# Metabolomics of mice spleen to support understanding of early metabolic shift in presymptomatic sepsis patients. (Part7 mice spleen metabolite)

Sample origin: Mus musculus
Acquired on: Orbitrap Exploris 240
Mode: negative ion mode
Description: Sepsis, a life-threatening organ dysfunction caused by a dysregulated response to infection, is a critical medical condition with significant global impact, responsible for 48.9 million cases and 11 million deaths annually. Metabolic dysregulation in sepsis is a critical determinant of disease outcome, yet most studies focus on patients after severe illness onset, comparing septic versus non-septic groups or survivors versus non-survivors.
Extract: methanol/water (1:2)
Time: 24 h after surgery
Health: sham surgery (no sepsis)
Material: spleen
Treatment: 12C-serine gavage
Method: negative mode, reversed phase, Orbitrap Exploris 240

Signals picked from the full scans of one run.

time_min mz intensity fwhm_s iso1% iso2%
5.60 845.438 7.7e4 3 - -
5.60 415.231 7.4e4 5 - -
5.60 346.029 6.9e4 3 - -
5.60 306.999 6.4e4 5 - -
5.60 466.242 6.3e4 3 - -
5.61 137.899 2.0e5 5 - -
5.61 322.154 1.9e5 3 - -
5.61 452.192 1.5e5 3 - -
5.61 530.208 1.2e5 2 - -
5.61 349.173 1.1e5 3 - -
5.61 143.935 8.7e4 6 - -
5.61 479.211 6.9e4 2 - -
5.62 258.146 3.2e5 5 13 -
5.62 215.869 2.7e5 5 - -
5.62 125.873 2.4e5 5 - -
5.62 170.871 2.3e5 15 - -
5.62 316.152 2.3e5 4 14 -
5.62 217.866 1.7e5 4 - -
5.62 127.870 1.4e5 5 - -
5.62 123.902 8.1e4 4 - -
5.62 207.837 6.6e4 4 - -
5.62 205.840 6.1e4 4 - -
5.63 188.986 4.8e5 4 5 -
5.63 346.047 3.7e5 3 - -
5.63 336.018 2.7e5 3 - -
5.63 766.349 1.5e5 3 - -
5.63 325.989 1.5e5 3 - -
5.63 172.868 1.4e5 13 - -
5.63 346.210 1.2e5 3 - -
5.63 327.986 9.2e4 3 - -
5.63 301.049 9.1e4 3 - -
5.63 136.863 8.9e4 15 - -
5.63 197.902 8.7e4 4 - -
5.63 639.176 8.7e4 3 - -
5.63 338.015 8.6e4 3 - -
5.63 185.845 8.3e4 5 - -
5.63 300.204 7.3e4 4 - -
5.63 780.921 6.6e4 2 - -
5.63 291.021 6.3e4 3 - -
5.64 162.839 3.6e5 15 - -
5.64 381.163 3.6e5 3 - -
5.64 318.167 3.0e5 3 - -
5.64 274.141 2.9e5 3 - -
5.64 432.003 2.0e5 3 - -
5.64 442.032 1.8e5 3 - -
5.64 288.157 1.5e5 3 - -
5.64 520.299 1.4e5 3 - -
5.64 364.172 1.1e5 3 - -
5.64 421.974 9.7e4 3 - -
5.64 402.149 8.9e4 3 - -
5.64 332.183 8.5e4 3 - -
5.64 691.333 7.8e4 3 - -
5.66 314.136 7.5e4 3 - -
5.67 317.126 3.6e5 3 - -
5.67 609.337 2.3e5 3 38 -
5.67 424.058 1.7e5 3 - -
5.67 393.128 1.7e5 3 - -
5.67 414.028 1.1e5 2 - -
5.67 379.060 8.8e4 2 - -
5.67 302.172 8.3e4 3 - -
5.67 405.007 6.2e4 3 - -
5.68 497.262 3.9e5 3 - -
5.68 272.162 1.8e5 3 16 -
5.68 307.015 1.6e5 3 - -
5.68 396.127 1.2e5 3 - -
5.68 292.130 1.2e5 3 - -
5.68 342.992 1.1e5 3 - -
5.68 399.272 1.1e5 3 - -
5.68 380.230 8.8e4 3 - -
5.68 389.184 7.7e4 3 - -
5.68 245.097 7.5e4 22 - -
5.68 271.039 7.0e4 3 - -
5.68 385.032 6.2e4 3 - -
5.68 312.042 5.8e4 3 - -
5.69 488.158 3.7e5 3 - -
5.69 341.984 3.3e5 3 - -
5.69 524.135 2.9e5 3 - -
5.69 399.225 2.3e5 3 - -
5.69 343.981 2.2e5 3 - -
5.69 317.045 2.1e5 3 - -
5.69 308.005 1.8e5 3 - -
5.69 285.107 1.4e5 3 - -
5.69 681.345 1.1e5 3 64 -
5.69 218.117 9.6e4 3 - -
5.69 436.134 9.3e4 3 - -
5.69 319.045 8.0e4 3 - -
5.69 590.285 8.0e4 3 - -
5.69 329.183 6.7e4 5 - -
5.69 243.116 6.1e4 3 - -
5.69 322.141 5.9e4 5 - -
5.70 349.151 1.4e5 3 - -
5.70 303.120 1.0e5 3 - -
5.70 339.838 6.7e4 12 - -
5.71 136.910 3.0e5 15 - -
5.72 430.181 3.9e5 3 16 -
5.72 336.859 2.7e5 15 - -
5.72 207.931 2.0e5 15 - -
5.72 239.903 1.8e5 15 - -
5.72 528.268 1.1e5 3 - -
5.72 219.845 9.2e4 7 - -
5.72 330.052 9.0e4 3 - -
5.72 595.183 8.6e4 3 - -
5.72 320.023 8.6e4 3 - -
5.72 346.162 8.4e4 3 - -
5.72 182.897 7.7e4 15 - -
5.72 257.914 7.2e4 12 - -
5.72 441.176 7.2e4 3 - -
5.72 330.167 6.7e4 3 - -
5.72 563.245 6.7e4 3 - -
5.72 511.793 6.4e4 11 - -
5.72 231.871 6.2e4 7 - -
5.72 519.192 6.2e4 3 - -
5.73 344.183 3.4e5 3 14 -
5.73 358.123 3.2e5 3 - -
5.73 389.053 2.4e5 3 - -
5.73 379.024 1.8e5 3 - -
5.73 368.995 1.4e5 3 - -
5.73 338.184 1.3e5 3 - -
5.73 211.918 1.3e5 6 - -
5.73 373.209 1.2e5 3 - -
5.73 344.055 9.5e4 3 - -
5.73 370.992 6.7e4 3 - -
5.73 167.928 6.5e4 6 - -
5.74 102.949 3.5e5 8 - -
5.74 180.900 2.4e5 15 - -
5.74 126.881 2.3e5 15 - -
5.74 326.830 1.1e5 9 - -
5.74 896.998 1.1e5 3 90 -
5.74 307.856 9.7e4 28 - -
5.74 371.266 8.5e4 3 - -
5.74 483.221 7.9e4 3 - -
5.74 92.920 6.9e4 15 - -
5.74 238.858 6.7e4 7 - -
5.76 160.842 3.6e5 17 - -
5.76 904.516 3.1e5 3 112 -
5.76 580.285 2.9e5 3 29 -
5.76 215.868 2.3e5 6 - -
5.76 227.894 1.8e5 10 - -
5.76 229.874 1.6e5 7 - -
5.76 128.878 1.5e5 7 - -
5.76 256.955 1.0e5 15 - -
5.76 248.887 9.0e4 6 - -
5.76 138.907 8.9e4 28 - -
5.76 197.890 6.9e4 10 - -
5.76 149.887 6.6e4 12 - -
5.76 361.117 6.1e4 3 - -
5.76 207.919 5.9e4 9 - -
5.76 314.172 5.8e4 3 - -
5.77 387.102 1.6e5 3 15 -
5.77 424.058 1.1e5 3 - -
5.77 414.029 1.1e5 3 - -
5.77 357.214 9.2e4 3 - -
5.77 309.109 8.2e4 3 - -
5.77 358.047 6.5e4 5 - -
5.77 302.172 5.9e4 3 - -
5.78 358.198 2.8e5 3 - -
5.78 373.123 1.7e5 3 - -
5.78 290.115 1.7e5 3 - -
5.78 410.204 9.5e4 3 - -
5.78 377.044 8.0e4 7 - -
5.78 359.055 6.0e4 3 - -
5.78 391.112 6.0e4 5 - -
5.78 383.011 5.8e4 3 - -
5.79 403.068 2.1e5 3 - -
5.79 88.040 2.0e5 3 - -
5.79 306.992 1.9e5 3 - -
5.79 372.139 1.5e5 3 - -
5.79 308.000 1.3e5 3 - -
5.79 358.071 1.1e5 3 - -
5.79 343.976 8.6e4 3 - -
5.79 393.039 8.0e4 3 - -
5.79 288.157 7.8e4 3 - -
5.79 348.042 7.4e4 3 - -
5.79 254.080 7.3e4 2 - -
5.79 317.020 6.8e4 3 - -
5.79 610.806 6.8e4 3 - -
5.79 342.968 6.2e4 3 - -
5.80 570.142 4.0e5 3 33 -
5.80 543.108 3.1e5 3 - -
5.80 361.971 2.9e5 3 - -
5.80 335.034 2.8e5 3 - -
5.80 583.151 2.2e5 3 - -
5.80 360.981 2.2e5 3 - -
5.80 325.005 2.2e5 3 - -
5.80 271.015 1.9e5 3 - -
5.80 350.172 1.6e5 3 - -
5.80 303.096 1.4e5 3 - -
5.80 362.978 1.4e5 3 - -
5.80 351.078 1.1e5 3 - -
5.80 378.036 1.1e5 3 - -
5.80 376.037 1.1e5 3 - -
5.80 349.101 1.1e5 3 - -
5.80 593.179 1.1e5 3 - -
5.80 480.964 1.0e5 3 - -
5.80 337.034 1.0e5 3 - -
5.80 281.099 8.0e4 3 - -
5.80 318.113 7.9e4 3 - -
5.80 368.007 6.5e4 3 - -
5.80 403.021 6.5e4 3 - -
5.80 548.158 6.2e4 3 - -
